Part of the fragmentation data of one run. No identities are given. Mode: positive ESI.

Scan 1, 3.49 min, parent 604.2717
peak_mz,I(rel) %
227.060,9
245.070,30
263.081,55
264.084,5
415.164,100
416.168,20
417.169,4
433.174,5

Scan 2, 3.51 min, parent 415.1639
peak_mz,I(rel) %
189.044,6
209.049,8
227.060,36
245.070,100
246.074,11
263.081,100
264.084,11
281.091,6
415.164,8

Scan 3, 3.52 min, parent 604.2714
peak_mz,I(rel) %
227.060,9
245.070,29
263.081,53
264.084,5
415.164,100
416.168,20
417.169,4
433.174,5

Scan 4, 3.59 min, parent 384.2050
peak_mz,I(rel) %
89.060,13
98.975,17
107.049,62
133.087,14
158.997,18
177.008,23
291.092,16
365.197,15
381.194,19
381.221,18
381.697,23
382.195,25
382.226,24
384.207,100

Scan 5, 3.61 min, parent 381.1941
peak_mz,I(rel) %
98.975,13
107.049,61
158.998,14
177.007,18
220.134,18
225.043,13
237.160,28
268.097,15
291.090,16
301.094,17
365.192,13
379.176,40
379.209,71
381.190,100

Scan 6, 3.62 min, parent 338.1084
peak_mz,I(rel) %
170.057,21
181.051,25
182.128,28
220.134,20
251.175,39
267.158,42
303.207,30
318.208,60
321.217,100
322.210,28
335.184,21
336.189,49
336.219,58
338.109,31

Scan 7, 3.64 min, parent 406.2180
peak_mz,I(rel) %
89.060,9
107.049,5
133.087,9
181.048,4
207.057,4
233.070,6
251.081,8
277.101,6
389.195,9
391.209,7
403.210,16
403.712,23
404.214,7
406.217,100

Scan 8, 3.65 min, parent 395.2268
peak_mz,I(rel) %
89.060,39
107.048,22
124.086,12
133.086,25
149.060,20
177.113,17
247.065,15
247.083,13
265.077,21
267.091,15
285.101,15
289.071,12
353.105,12
393.190,100

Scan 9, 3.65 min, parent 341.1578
peak_mz,I(rel) %
105.033,48
107.049,15
137.058,10
163.075,54
170.058,15
181.050,13
215.022,9
267.091,9
267.157,39
321.173,10
321.216,14
339.178,77
339.222,21
341.159,100

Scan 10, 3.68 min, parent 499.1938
peak_mz,I(rel) %
105.033,4
181.050,17
185.081,5
215.025,4
233.078,14
234.084,4
267.091,5
285.066,5
291.121,11
291.154,5
293.138,6
496.259,4
497.267,11
499.194,100

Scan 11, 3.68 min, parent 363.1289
peak_mz,I(rel) %
105.032,22
107.049,100
179.002,21
181.050,42
197.013,23
215.022,30
247.066,27
265.075,51
267.088,24
289.073,27
347.187,35
349.202,30
361.166,58
361.204,29

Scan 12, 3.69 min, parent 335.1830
peak_mz,I(rel) %
105.033,13
149.060,18
153.054,11
179.001,19
181.049,100
197.013,30
215.024,51
230.072,17
233.033,10
267.053,10
285.066,19
333.134,8
333.168,17
335.182,76

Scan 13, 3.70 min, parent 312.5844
peak_mz,I(rel) %
105.033,55
105.069,7
125.060,11
149.060,100
153.055,9
181.050,95
182.053,8
197.014,9
215.023,11
237.029,9
247.083,8
285.065,8
291.042,7
310.174,6

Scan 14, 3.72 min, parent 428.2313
peak_mz,I(rel) %
89.059,10
105.034,14
133.088,10
181.051,21
232.071,41
233.074,18
247.085,13
251.079,10
335.233,11
425.220,41
425.249,57
425.724,21
426.250,29
428.232,100

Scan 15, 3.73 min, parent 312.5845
peak_mz,I(rel) %
95.084,5
105.034,48
105.070,7
123.081,5
125.060,6
133.101,4
149.060,100
151.039,25
153.056,5
181.049,34
229.077,6
237.032,4
247.086,12
310.175,7

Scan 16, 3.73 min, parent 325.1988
peak_mz,I(rel) %
98.976,2
110.974,2
128.987,2
149.096,2
153.054,4
181.050,30
182.055,3
237.027,3
278.211,2
298.036,3
301.095,4
323.147,13
323.183,14
325.199,100

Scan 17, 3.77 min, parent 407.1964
peak_mz,I(rel) %
125.097,1
149.059,1
151.039,2
167.072,2
247.088,1
251.125,4
252.130,1
301.098,4
387.183,2
389.158,1
389.192,5
391.207,2
405.188,13
407.198,100

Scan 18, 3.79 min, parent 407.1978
peak_mz,I(rel) %
149.059,3
167.070,3
181.051,3
237.165,3
251.126,8
257.109,3
261.107,3
301.098,5
389.193,10
390.189,3
390.229,3
391.215,3
405.188,30
407.202,100

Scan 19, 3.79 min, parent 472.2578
peak_mz,I(rel) %
89.060,3
133.086,4
144.077,2
177.113,4
181.051,2
261.106,2
277.095,3
301.098,5
347.170,2
447.232,2
469.252,21
469.751,13
470.254,7
472.258,100

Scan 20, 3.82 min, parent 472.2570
peak_mz,I(rel) %
89.060,29
133.087,15
177.113,14
243.093,11
257.071,13
263.079,15
275.081,24
447.095,27
451.265,16
452.269,12
469.244,58
469.274,91
470.272,37
472.259,100

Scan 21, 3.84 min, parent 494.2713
peak_mz,I(rel) %
89.060,3
133.087,5
144.078,1
166.091,1
177.114,2
233.072,1
240.113,1
251.126,2
267.162,1
469.250,1
491.262,15
491.765,7
492.263,5
494.270,100

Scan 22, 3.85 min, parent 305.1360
peak_mz,I(rel) %
121.065,7
151.039,10
156.079,7
175.028,6
199.065,9
227.059,10
237.029,6
244.204,6
272.202,12
288.196,11
289.190,8
290.209,18
303.123,11
305.136,100

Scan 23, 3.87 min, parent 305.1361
peak_mz,I(rel) %
105.071,10
122.061,9
133.101,9
136.074,12
148.074,13
151.039,14
179.130,27
192.139,11
217.078,14
288.196,93
289.196,34
290.213,13
303.122,27
305.135,100

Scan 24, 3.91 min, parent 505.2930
peak_mz,I(rel) %
107.052,33
137.060,53
167.072,39
181.049,65
204.085,40
208.075,35
251.092,44
259.090,31
277.106,34
279.090,55
489.247,36
502.234,39
503.232,100
503.336,50

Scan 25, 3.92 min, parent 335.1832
peak_mz,I(rel) %
105.033,2
107.049,6
109.064,2
149.061,4
150.062,2
161.059,2
207.033,2
215.022,2
225.046,2
235.097,2
317.172,2
333.130,6
333.170,11
335.183,100

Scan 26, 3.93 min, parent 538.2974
peak_mz,I(rel) %
89.060,2
133.086,3
144.077,2
177.113,3
181.050,1
277.097,2
283.086,2
301.096,3
337.105,2
477.247,2
535.289,14
535.789,7
536.293,6
538.297,100

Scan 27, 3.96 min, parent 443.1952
peak_mz,I(rel) %
241.075,21
259.086,66
260.088,7
277.097,100
278.099,13
295.108,7
441.246,9
443.197,11

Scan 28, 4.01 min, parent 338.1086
peak_mz,I(rel) %
153.093,21
167.071,24
197.015,19
213.080,19
229.076,41
231.094,20
247.085,46
265.094,31
304.193,31
322.202,51
335.184,28
336.151,40
336.185,100
338.109,64

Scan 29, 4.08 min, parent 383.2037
peak_mz,I(rel) %
123.042,34
123.081,10
167.069,19
241.073,8
245.071,11
263.084,11
290.213,12
301.095,9
363.263,8
381.150,13
381.191,67
381.225,100
381.277,47
383.206,48

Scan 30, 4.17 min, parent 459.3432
peak_mz,I(rel) %
114.092,40
139.112,12
155.107,10
157.134,8
173.129,100
174.133,13
211.133,11
255.207,24
275.202,7
293.212,33
294.214,8
311.222,22
327.228,16
459.344,13

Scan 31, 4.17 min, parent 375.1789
peak_mz,I(rel) %
105.035,6
107.050,6
125.096,7
137.059,6
149.060,36
171.102,5
181.052,10
189.115,6
245.141,8
265.076,5
317.134,5
373.164,8
373.205,7
375.178,100

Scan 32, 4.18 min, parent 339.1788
peak_mz,I(rel) %
337.106,17
337.199,100

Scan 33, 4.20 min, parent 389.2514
peak_mz,I(rel) %
123.078,2
125.096,2
133.101,2
167.073,2
181.050,4
189.098,2
235.095,6
249.111,2
277.107,2
333.161,2
387.140,2
387.182,5
387.238,6
389.251,100

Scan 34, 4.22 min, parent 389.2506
peak_mz,I(rel) %
125.096,4
145.101,4
153.090,5
181.052,5
235.095,10
245.070,3
247.085,4
251.126,18
373.198,8
374.203,4
387.143,4
387.177,9
387.237,20
389.251,100

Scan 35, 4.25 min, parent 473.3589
peak_mz,I(rel) %
128.107,32
145.134,13
155.107,9
187.145,100
188.148,11
211.133,10
269.223,23
293.211,39
294.215,10
311.224,20
341.243,16
470.208,9
471.220,63
473.360,11

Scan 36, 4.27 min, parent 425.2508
peak_mz,I(rel) %
123.042,4
139.077,3
163.076,5
167.069,4
209.080,3
251.173,4
267.124,8
307.153,5
351.213,5
422.224,7
423.202,19
423.236,40
423.317,6
425.252,100

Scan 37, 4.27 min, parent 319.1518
peak_mz,I(rel) %
105.034,8
105.071,4
137.059,5
149.060,4
150.067,8
203.069,100
204.069,10
217.076,5
245.078,20
255.090,5
287.114,4
317.131,8
317.181,5
319.152,17

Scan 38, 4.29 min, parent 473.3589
peak_mz,I(rel) %
128.108,35
139.112,13
145.134,13
187.145,100
188.148,12
211.133,14
269.224,30
275.201,10
293.212,42
311.222,20
341.243,16
470.210,13
471.219,26
473.360,12

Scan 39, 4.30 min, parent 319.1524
peak_mz,I(rel) %
105.035,8
133.030,11
149.060,16
150.064,10
189.052,6
195.146,6
203.068,100
204.073,8
217.076,7
229.079,7
245.077,27
317.142,11
317.174,8
319.153,15

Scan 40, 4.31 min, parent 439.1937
peak_mz,I(rel) %
209.079,6
231.053,7
245.071,5
249.065,9
263.083,5
287.082,6
419.211,4
436.240,42
437.250,100
437.336,20
439.195,98

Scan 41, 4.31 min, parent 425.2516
peak_mz,I(rel) %
125.095,17
209.079,54
210.084,12
213.112,20
217.144,13
245.140,14
251.176,19
265.107,14
267.122,23
351.215,22
422.224,18
422.260,14
423.204,64
423.236,100

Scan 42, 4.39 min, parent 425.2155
peak_mz,I(rel) %
125.095,3
209.080,7
227.128,3
231.056,3
237.160,3
245.070,2
263.081,3
351.212,5
422.226,3
422.260,3
422.339,4
423.201,19
423.235,19
425.216,100

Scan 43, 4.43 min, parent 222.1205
peak_mz,I(rel) %
98.975,25
110.978,23
112.992,21
131.002,72
137.028,26
149.013,100
155.038,24
167.024,73
171.034,21
173.049,23
195.070,32
203.061,26
213.081,69
217.075,59

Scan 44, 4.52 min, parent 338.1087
peak_mz,I(rel) %
105.035,39
131.086,25
137.060,27
151.075,37
167.105,30
227.059,43
233.070,26
243.097,27
263.082,51
320.219,33
335.184,39
336.185,74
336.217,33
338.108,100

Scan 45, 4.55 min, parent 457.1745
peak_mz,I(rel) %
209.079,22
213.045,26
227.060,31
231.054,67
245.071,90
249.065,100
263.081,94
287.081,52
301.097,61
305.093,26
319.105,21
454.214,81
455.219,35
457.176,95

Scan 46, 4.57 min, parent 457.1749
peak_mz,I(rel) %
213.044,16
227.059,19
231.055,49
245.070,50
249.065,56
263.080,63
264.085,9
287.081,36
301.097,51
305.091,17
319.107,18
454.213,73
455.217,27
457.174,100

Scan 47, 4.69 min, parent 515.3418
peak_mz,I(rel) %
195.139,5
229.074,7
247.085,13
269.108,10
277.217,12
287.116,16
301.096,6
351.186,20
369.196,87
370.198,21
387.206,100
388.210,21
513.205,5
513.261,7

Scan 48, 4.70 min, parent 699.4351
peak_mz,I(rel) %
351.184,6
353.231,11
367.207,7
369.196,91
370.199,20
387.206,100
388.208,19
389.208,4
699.435,13

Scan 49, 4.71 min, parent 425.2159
peak_mz,I(rel) %
109.100,6
113.060,30
125.096,9
245.070,8
247.087,8
285.105,9
325.164,6
369.194,12
387.207,10
422.227,8
422.259,13
422.327,8
423.235,58
425.217,100

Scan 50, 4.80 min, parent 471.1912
peak_mz,I(rel) %
227.060,27
227.128,8
245.070,72
245.139,9
246.074,7
263.081,96
264.085,13
283.086,16
301.097,76
302.099,13
319.107,34
469.239,7
469.274,7
471.191,100

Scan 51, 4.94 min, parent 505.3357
peak_mz,I(rel) %
125.098,2
149.097,1
181.125,2
209.117,1
227.129,7
245.138,3
283.155,2
285.100,3
351.175,2
471.257,2
502.280,2
503.267,10
503.298,17
505.334,100

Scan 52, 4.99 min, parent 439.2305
peak_mz,I(rel) %
111.082,5
149.094,5
165.088,5
227.059,4
245.069,6
249.148,4
263.079,6
269.260,6
299.230,4
423.355,5
436.275,37
437.249,33
437.340,14
439.231,100

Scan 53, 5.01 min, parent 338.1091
peak_mz,I(rel) %
95.086,38
125.095,24
135.081,32
135.116,28
149.059,28
168.140,37
227.057,27
229.076,23
241.070,29
245.070,33
247.083,35
263.086,25
336.187,76
338.108,100

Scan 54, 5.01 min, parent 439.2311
peak_mz,I(rel) %
128.107,8
209.117,5
245.073,5
247.082,6
249.148,9
263.079,4
269.138,4
269.259,12
299.234,6
436.275,42
437.220,20
437.254,34
437.338,9
439.230,100

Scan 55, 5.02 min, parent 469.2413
peak_mz,I(rel) %
125.096,5
171.102,5
188.144,8
211.094,10
225.112,7
249.111,6
250.113,6
267.124,7
281.138,14
387.206,5
466.252,19
467.227,49
467.257,33
469.241,100

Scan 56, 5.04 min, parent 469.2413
peak_mz,I(rel) %
125.096,6
133.066,8
163.113,7
211.096,9
225.112,9
227.127,6
250.115,8
263.081,6
267.121,9
281.137,11
466.253,20
467.232,35
467.259,36
469.243,100

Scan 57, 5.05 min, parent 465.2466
peak_mz,I(rel) %
123.043,8
125.097,7
139.112,5
168.114,8
217.142,7
227.128,9
249.109,36
250.111,6
259.154,5
305.138,11
462.253,6
462.320,11
463.265,57
465.248,100

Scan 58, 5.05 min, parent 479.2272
peak_mz,I(rel) %
125.097,4
141.091,3
227.126,3
249.109,4
305.136,3
335.188,3
361.198,3
461.337,4
476.232,3
476.271,12
476.330,4
477.248,33
477.282,36
479.227,100

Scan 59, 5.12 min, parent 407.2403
peak_mz,I(rel) %
97.101,4
105.035,5
123.042,5
133.101,5
145.102,4
243.061,4
245.072,5
247.087,3
263.082,4
367.183,4
369.196,4
387.208,5
405.224,60
407.242,100

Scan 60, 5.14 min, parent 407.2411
peak_mz,I(rel) %
93.070,4
109.101,4
125.095,5
151.078,4
247.087,5
259.090,4
263.081,4
333.169,4
333.204,4
351.189,4
367.179,4
404.215,5
405.226,75
407.241,100

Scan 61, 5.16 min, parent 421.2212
peak_mz,I(rel) %
233.117,8
418.226,4
419.241,100
421.227,19

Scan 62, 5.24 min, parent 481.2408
peak_mz,I(rel) %
95.059,7
112.087,7
155.107,5
182.129,13
263.083,11
337.203,5
391.295,10
408.322,6
478.244,5
478.285,9
478.364,43
479.263,36
479.366,20
481.242,100

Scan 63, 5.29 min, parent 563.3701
peak_mz,I(rel) %
125.096,2
189.114,2
227.128,5
245.141,1
251.128,1
415.235,1
421.261,2
445.252,2
447.271,4
503.296,2
505.314,3
560.328,4
561.339,34
563.370,100

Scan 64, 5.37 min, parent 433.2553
peak_mz,I(rel) %
136.062,7
137.045,4
217.083,6
227.128,3
247.086,5
263.080,5
291.160,4
363.146,5
371.208,4
389.223,10
417.264,4
430.265,5
431.243,34
433.257,100

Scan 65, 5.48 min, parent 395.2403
peak_mz,I(rel) %
133.103,9
227.061,14
231.092,13
245.071,33
247.084,10
263.081,39
335.190,15
353.202,34
354.203,8
371.211,23
372.220,7
393.225,31
393.263,23
395.241,100

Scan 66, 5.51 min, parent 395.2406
peak_mz,I(rel) %
133.067,5
209.120,5
227.060,13
245.071,41
247.086,5
263.082,40
264.082,5
335.191,11
351.182,4
353.200,14
371.208,7
393.226,21
393.257,13
395.242,100

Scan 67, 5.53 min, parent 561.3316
peak_mz,I(rel) %
125.096,6
171.102,5
189.112,8
227.129,11
279.160,7
307.094,5
363.217,5
445.255,5
447.275,5
503.296,5
543.325,4
558.314,4
559.325,52
561.340,100

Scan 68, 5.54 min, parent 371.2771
peak_mz,I(rel) %
95.085,8
109.101,9
119.084,6
135.118,7
147.045,11
149.061,13
227.060,7
245.071,12
263.080,13
277.220,5
353.200,6
369.194,9
369.260,16
371.278,100

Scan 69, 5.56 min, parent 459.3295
peak_mz,I(rel) %
95.086,2
145.102,1
227.130,2
245.072,2
247.088,2
263.082,3
298.282,1
369.197,2
416.284,2
444.276,3
457.260,5
457.315,10
457.376,3
459.329,100

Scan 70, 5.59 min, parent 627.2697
peak_mz,I(rel) %
213.113,17
227.128,37
263.083,18
301.098,8
401.152,8
439.166,39
440.168,11
453.181,30
457.174,38
458.179,9
471.191,13
624.036,9
625.347,11
627.269,100

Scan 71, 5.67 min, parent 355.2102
peak_mz,I(rel) %
95.087,6
107.086,8
145.102,8
147.046,7
149.063,7
191.071,9
209.080,16
229.077,6
245.070,9
259.120,12
263.083,6
353.204,12
353.229,11
355.211,100

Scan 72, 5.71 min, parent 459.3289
peak_mz,I(rel) %
107.086,2
125.096,4
227.126,2
245.069,5
249.111,4
263.086,3
351.185,2
353.205,2
371.213,3
456.274,3
457.216,5
457.267,10
457.316,38
459.330,100

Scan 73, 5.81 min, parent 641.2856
peak_mz,I(rel) %
227.129,63
245.070,14
263.080,26
301.098,10
335.220,17
337.105,12
337.234,9
415.164,13
453.181,82
454.185,25
471.191,42
472.195,11
639.341,13
641.286,100

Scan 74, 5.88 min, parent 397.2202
peak_mz,I(rel) %
149.096,8
209.118,8
247.084,9
263.084,11
335.153,7
335.189,7
337.106,7
353.203,28
355.181,9
369.195,12
371.213,23
395.169,8
395.241,15
397.220,100

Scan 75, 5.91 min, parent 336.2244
peak_mz,I(rel) %
81.071,23
93.070,19
119.086,18
215.066,21
217.078,23
219.107,25
231.092,18
243.091,21
245.070,43
247.088,52
263.080,27
316.228,18
334.205,19
336.225,100

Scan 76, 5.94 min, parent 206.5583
peak_mz,I(rel) %
77.040,17
95.049,24
105.035,100
106.038,8
117.002,6
160.992,23
179.003,45
197.014,84
198.015,5
202.014,5

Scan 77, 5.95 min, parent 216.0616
peak_mz,I(rel) %
77.039,10
95.049,21
105.035,94
106.038,5
117.002,6
160.992,23
179.002,64
197.014,100

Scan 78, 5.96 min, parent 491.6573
peak_mz,I(rel) %
105.034,44
149.061,68
150.064,7
179.003,5
197.013,8
215.024,11
267.056,8
285.066,10
334.098,100
335.101,13
371.082,15
389.093,10
475.108,35
476.111,10

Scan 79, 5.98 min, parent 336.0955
peak_mz,I(rel) %
95.050,7
105.034,100
106.037,9
149.061,87
150.064,16
151.066,5
160.992,11
179.003,28
197.013,48
215.024,70
216.028,5
233.034,4
267.056,7
285.066,9

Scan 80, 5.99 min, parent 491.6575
peak_mz,I(rel) %
105.034,45
149.061,68
150.064,7
179.003,5
197.013,8
215.024,11
267.055,8
285.066,9
334.098,100
335.101,14
371.082,15
389.092,10
475.108,34
476.112,10

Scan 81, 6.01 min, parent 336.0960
peak_mz,I(rel) %
95.050,6
105.034,100
106.037,9
149.061,89
150.064,17
151.066,5
160.992,13
179.003,27
197.013,46
215.024,67
216.027,4
233.034,4
267.056,8
285.066,9

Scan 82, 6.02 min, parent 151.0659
peak_mz,I(rel) %
77.039,26
95.049,31
105.035,100
106.039,13
149.060,16

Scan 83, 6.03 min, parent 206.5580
peak_mz,I(rel) %
77.039,18
95.049,19
105.035,100
117.001,10
160.992,31
179.002,48
197.013,94
198.017,7

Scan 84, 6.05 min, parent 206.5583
peak_mz,I(rel) %
77.038,14
95.049,24
105.035,100
106.038,5
117.001,6
160.992,19
179.003,53
184.006,4
197.014,82
198.016,5

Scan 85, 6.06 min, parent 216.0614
peak_mz,I(rel) %
77.040,15
95.048,19
105.035,100
106.038,5
117.001,7
160.993,24
179.003,48
197.013,89
198.018,5

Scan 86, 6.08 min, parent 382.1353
peak_mz,I(rel) %
91.054,15
149.061,23
217.077,17
245.071,21
247.088,24
263.079,32
315.152,17
333.159,32
355.211,19
357.253,42
373.223,22
379.248,26
380.276,16
382.133,100

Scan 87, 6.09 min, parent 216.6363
peak_mz,I(rel) %
56.967,5
77.039,8
95.050,11
95.086,5
105.035,61
106.037,6
117.003,5
160.991,12
179.003,46
187.116,6
193.037,5
197.012,71
199.064,6
215.023,100

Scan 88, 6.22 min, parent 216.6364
peak_mz,I(rel) %
95.048,10
95.085,15
105.035,65
155.040,12
158.062,20
160.992,22
175.030,13
179.002,51
186.109,12
197.014,85
203.061,11
213.116,11
215.024,100
215.062,11

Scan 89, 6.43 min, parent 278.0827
peak_mz,I(rel) %
95.050,20
105.034,100
119.004,15
145.021,17
149.060,33
160.992,22
163.028,31
167.087,22
179.003,31
181.040,26
195.081,13
197.014,58
215.024,90
223.078,13

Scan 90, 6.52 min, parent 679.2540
peak_mz,I(rel) %
335.191,5
337.106,100
338.110,21
353.202,5
365.138,62
366.140,15

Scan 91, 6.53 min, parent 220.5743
peak_mz,I(rel) %
77.039,10
95.049,10
105.034,73
106.038,7
117.002,7
160.992,22
179.003,48
197.013,74
198.017,9
215.025,100
216.028,9

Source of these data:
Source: Homo sapiens
MS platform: impact
Run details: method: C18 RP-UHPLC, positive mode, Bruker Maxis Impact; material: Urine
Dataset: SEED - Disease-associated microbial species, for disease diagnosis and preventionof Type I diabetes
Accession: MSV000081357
